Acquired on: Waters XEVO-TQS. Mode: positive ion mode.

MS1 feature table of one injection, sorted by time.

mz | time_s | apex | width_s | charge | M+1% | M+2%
112.882 | 125 | 4.2e7 | 16 | - | - | -
112.945 | 125 | 4.1e7 | 16 | - | - | -
112.819 | 125 | 4.1e7 | 16 | - | - | -
112.693 | 125 | 3.9e7 | 16 | - | - | -
113.134 | 125 | 3.8e7 | 16 | - | - | -
112.630 | 125 | 3.7e7 | 16 | - | - | -
112.567 | 125 | 3.5e7 | 16 | - | - | -
113.197 | 125 | 3.1e7 | 14 | - | - | -
97.004 | 125 | 3.0e7 | 62 | - | - | -
96.941 | 125 | 2.9e7 | 62 | - | - | -
96.878 | 125 | 2.9e7 | 62 | - | - | -
112.504 | 125 | 2.8e7 | 16 | - | - | -
97.130 | 125 | 2.8e7 | 62 | - | - | -
96.752 | 125 | 2.7e7 | 62 | - | - | -
96.563 | 125 | 2.4e7 | 62 | - | - | -
112.440 | 125 | 2.4e7 | 14 | - | - | -
112.377 | 125 | 2.1e7 | 12 | - | - | -
96.500 | 125 | 2.1e7 | 64 | - | - | -
113.260 | 125 | 1.9e7 | 10 | - | - | -
96.437 | 125 | 1.9e7 | 60 | - | - | -
97.256 | 125 | 1.6e7 | 60 | - | - | -
187.167 | 125 | 1.5e7 | 22 | - | - | -
113.071 | 127 | 4.3e7 | 14 | - | - | -
227.177 | 127 | 2.7e7 | 28 | - | - | -
96.626 | 127 | 2.5e7 | 62 | - | - | -
166.942 | 127 | 2.1e7 | 10 | - | - | -
242.614 | 127 | 2.0e7 | 18 | - | - | -
242.740 | 127 | 2.0e7 | 20 | - | - | -
226.421 | 127 | 1.9e7 | 22 | - | - | -
242.551 | 127 | 1.8e7 | 18 | - | - | -
243.118 | 127 | 1.7e7 | 18 | - | - | -
242.488 | 127 | 1.7e7 | 18 | - | - | -
186.600 | 127 | 1.5e7 | 24 | - | - | -
188.806 | 129 | 4.0e7 | 14 | - | - | -
226.799 | 129 | 3.4e7 | 26 | 2 | 42 | -
226.925 | 129 | 3.3e7 | 26 | - | - | -
227.051 | 129 | 3.2e7 | 26 | - | - | -
226.862 | 129 | 3.2e7 | 26 | - | - | -
226.988 | 129 | 3.2e7 | 26 | - | - | -
227.114 | 129 | 3.0e7 | 26 | - | - | -
